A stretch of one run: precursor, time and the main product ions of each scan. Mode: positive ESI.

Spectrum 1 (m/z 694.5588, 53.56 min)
{"msms": [[124.999, 15], [184.072, 1000], [185.076, 263], [186.076, 108], [694.559, 23]]}

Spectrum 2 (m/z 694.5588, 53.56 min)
{"msms": [[184.016, 1000], [185.044, 271], [186.030, 126]]}

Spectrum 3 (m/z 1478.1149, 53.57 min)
{"msms": [[692.568, 665], [693.561, 1000], [694.623, 436], [706.600, 121], [707.647, 81], [720.615, 368], [732.614, 468], [734.707, 68], [746.578, 595], [758.662, 313], [760.614, 76], [772.750, 52], [784.758, 360], [785.598, 738], [786.580, 549], [798.254, 53], [799.077, 48], [799.683, 119], [800.683, 81], [968.716, 116], [969.771, 109], [1419.127, 146]]}

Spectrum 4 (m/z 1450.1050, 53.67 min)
{"msms": [[690.663, 17], [691.664, 27], [692.597, 1000], [704.503, 11], [706.582, 127], [758.557, 795], [759.629, 26], [760.571, 19], [772.633, 129], [875.706, 35], [882.607, 15], [941.683, 120], [1391.100, 47]]}

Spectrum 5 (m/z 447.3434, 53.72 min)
{"msms": [[85.114, 183], [99.055, 133], [141.078, 680], [149.074, 60], [287.181, 11], [289.072, 1000], [289.935, 15], [307.168, 295], [429.413, 20], [431.195, 50]]}

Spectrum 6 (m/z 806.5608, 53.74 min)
{"msms": [[184.025, 289], [623.552, 192], [747.508, 1000], [748.586, 31], [788.666, 17]]}

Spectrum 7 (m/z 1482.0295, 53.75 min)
{"msms": [[550.386, 12], [625.530, 29], [690.643, 23], [692.556, 1000], [706.481, 82], [734.849, 12], [736.521, 15], [766.568, 42], [777.691, 11], [790.626, 878], [791.650, 51], [804.509, 168], [875.678, 55], [913.797, 10], [914.543, 12], [973.674, 83], [974.554, 10], [1423.120, 59]]}

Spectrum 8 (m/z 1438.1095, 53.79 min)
{"msms": [[692.572, 1000], [693.392, 25], [706.594, 140], [732.589, 62], [746.629, 753], [747.648, 14], [748.623, 11], [760.600, 156], [831.728, 11], [870.574, 12], [875.662, 29], [929.729, 88], [1379.080, 60]]}

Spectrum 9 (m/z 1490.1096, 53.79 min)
{"msms": [[692.580, 40], [706.539, 161], [707.572, 222], [708.615, 133], [720.608, 34], [721.593, 39], [732.649, 38], [733.602, 50], [734.591, 51], [746.568, 1000], [747.379, 62], [758.635, 34], [759.614, 81], [760.604, 133], [784.628, 137], [785.626, 311], [786.646, 197], [798.709, 21], [799.715, 48], [800.635, 79], [929.622, 52], [1433.089, 71]]}

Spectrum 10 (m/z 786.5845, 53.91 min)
{"msms": [[184.040, 1000], [185.012, 315], [186.105, 130], [497.461, 12], [530.453, 13]]}

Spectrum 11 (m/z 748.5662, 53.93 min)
{"msms": [[184.030, 1000], [185.034, 268], [186.012, 121], [266.303, 11], [359.310, 33], [361.290, 50], [362.305, 30], [364.234, 556], [365.198, 18], [385.266, 257], [388.284, 180], [390.254, 101], [436.333, 12], [496.383, 12], [607.649, 20], [624.564, 87], [730.557, 172]]}

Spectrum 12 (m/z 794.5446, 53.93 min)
{"msms": [[184.002, 484], [184.996, 95], [186.038, 30], [625.601, 17], [651.556, 86], [652.599, 133], [653.561, 1000], [735.417, 22]]}

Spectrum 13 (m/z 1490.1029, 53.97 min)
{"msms": [[692.555, 12], [693.553, 17], [694.663, 23], [705.506, 19], [706.543, 790], [707.604, 14], [718.692, 11], [720.617, 115], [732.584, 89], [758.618, 72], [772.609, 18], [784.557, 1000], [785.665, 44], [786.565, 12], [797.682, 19], [798.587, 151], [799.381, 11], [869.488, 11], [889.648, 40], [967.679, 74], [968.675, 12], [1431.093, 69]]}

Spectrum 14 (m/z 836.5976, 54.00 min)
{"msms": [[183.991, 1000], [184.974, 272], [185.926, 85], [498.456, 12], [579.348, 14], [598.538, 12], [651.508, 127], [652.394, 12]]}

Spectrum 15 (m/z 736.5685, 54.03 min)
{"msms": [[124.999, 25], [184.072, 1000], [185.076, 245], [186.076, 106]]}

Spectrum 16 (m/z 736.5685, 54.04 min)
{"msms": [[184.020, 1000], [185.017, 312], [186.004, 131], [364.230, 25], [497.457, 16]]}

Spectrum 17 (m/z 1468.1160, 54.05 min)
{"msms": [[734.599, 1000], [735.533, 134], [748.606, 146], [749.596, 20], [819.758, 14], [858.585, 10], [917.665, 58], [1409.077, 26]]}

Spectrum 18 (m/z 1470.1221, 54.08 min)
{"msms": [[734.569, 558], [735.556, 1000], [736.545, 564], [737.349, 18], [748.597, 74], [749.582, 156], [750.604, 100], [821.717, 10], [917.715, 33], [918.626, 46], [919.641, 46], [1411.055, 51]]}

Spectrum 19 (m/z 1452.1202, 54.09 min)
{"msms": [[716.686, 38], [717.840, 91], [718.587, 1000], [719.224, 44], [732.579, 126], [734.558, 688], [735.607, 74], [736.610, 38], [748.600, 147], [749.615, 13], [803.661, 14], [901.731, 46], [917.654, 116], [1393.179, 36]]}

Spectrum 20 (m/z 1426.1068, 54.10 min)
{"msms": [[692.546, 1000], [693.524, 24], [706.578, 99], [734.555, 768], [735.730, 12], [748.586, 145], [858.513, 13], [875.671, 33], [917.657, 91], [1367.102, 41]]}

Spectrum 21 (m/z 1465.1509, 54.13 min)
{"msms": [[713.629, 26], [731.579, 605], [732.601, 17], [734.576, 743], [735.584, 19], [745.656, 26], [748.593, 80], [816.756, 13], [837.714, 18], [858.721, 13], [914.771, 24], [917.619, 1000], [918.333, 39], [918.967, 15], [1406.177, 18]]}

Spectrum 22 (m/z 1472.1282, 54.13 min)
{"msms": [[98.984, 32], [104.106, 11], [124.999, 94], [184.072, 1000], [185.076, 206], [186.076, 113], [187.080, 17]]}

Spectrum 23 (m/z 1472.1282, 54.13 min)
{"msms": [[734.631, 277], [735.634, 758], [736.611, 1000], [737.609, 774], [738.601, 279], [748.627, 31], [749.608, 128], [750.647, 152], [751.636, 150], [752.700, 35], [821.659, 18], [822.665, 18], [918.762, 34], [919.704, 55], [920.679, 67], [921.784, 36], [1412.408, 17], [1413.219, 61]]}

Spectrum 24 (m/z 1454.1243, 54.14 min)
{"msms": [[718.558, 664], [719.569, 1000], [720.594, 637], [732.684, 60], [733.767, 81], [734.688, 543], [735.594, 660], [736.562, 415], [738.306, 19], [748.613, 81], [749.577, 129], [750.534, 83], [804.846, 28], [805.741, 17], [820.662, 18], [901.616, 31], [902.565, 28], [903.731, 38], [917.692, 60], [918.724, 103], [919.660, 53], [1395.056, 133]]}

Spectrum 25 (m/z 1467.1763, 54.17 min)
{"msms": [[497.460, 87], [731.662, 94], [732.656, 558], [734.147, 592], [735.518, 1000], [736.777, 248], [749.674, 94], [819.708, 76], [860.620, 94], [917.059, 18], [918.064, 75], [918.928, 393], [919.693, 721]]}

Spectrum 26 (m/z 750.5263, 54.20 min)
{"msms": [[184.098, 106], [184.961, 22], [198.043, 61], [199.118, 25], [266.226, 19], [362.329, 13], [364.254, 786], [365.249, 1000], [366.271, 539], [385.248, 242], [386.330, 410], [387.297, 407], [509.460, 16], [567.634, 26], [568.355, 10], [609.668, 73], [690.544, 16], [691.593, 41], [732.654, 549]]}

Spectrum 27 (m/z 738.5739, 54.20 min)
{"msms": [[124.999, 34], [127.003, 13], [184.072, 1000], [185.075, 445], [186.076, 467], [187.080, 100], [188.082, 21]]}

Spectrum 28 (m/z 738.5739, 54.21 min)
{"msms": [[184.052, 1000], [185.046, 533], [186.028, 584], [187.160, 164], [188.193, 21], [500.425, 10], [597.664, 15], [679.569, 27]]}

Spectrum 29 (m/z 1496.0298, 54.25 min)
{"msms": [[479.303, 206], [734.477, 31], [735.649, 395], [737.711, 133], [761.685, 165], [762.715, 93], [763.604, 275], [766.647, 259], [776.468, 51], [780.794, 107], [839.020, 82], [917.691, 179], [949.784, 144], [1014.765, 100], [1129.780, 1000], [1137.733, 83], [1460.672, 43]]}

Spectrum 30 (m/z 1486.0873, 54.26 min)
{"msms": [[718.850, 243], [719.503, 145], [734.676, 238], [735.543, 170], [736.163, 154], [743.521, 135], [748.557, 128], [750.801, 184], [751.614, 133], [761.582, 106], [766.633, 47], [768.714, 1000], [822.009, 102], [858.621, 324], [901.672, 424], [1427.414, 180]]}

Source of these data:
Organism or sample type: Mus musculus
Preparation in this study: Modified Folch chloroform-methanol-water extraction; lipid layer in methanol; nanoUPLC HSS T3 column, 90 min gradient; Velos Orbitrap, HCD and CID, positive mode.
Sample: method: LC-MS/MS lipidomics, HSS T3 column, Velos Orbitrap, positive mode; strain: C57BL/6J; material: lung
Data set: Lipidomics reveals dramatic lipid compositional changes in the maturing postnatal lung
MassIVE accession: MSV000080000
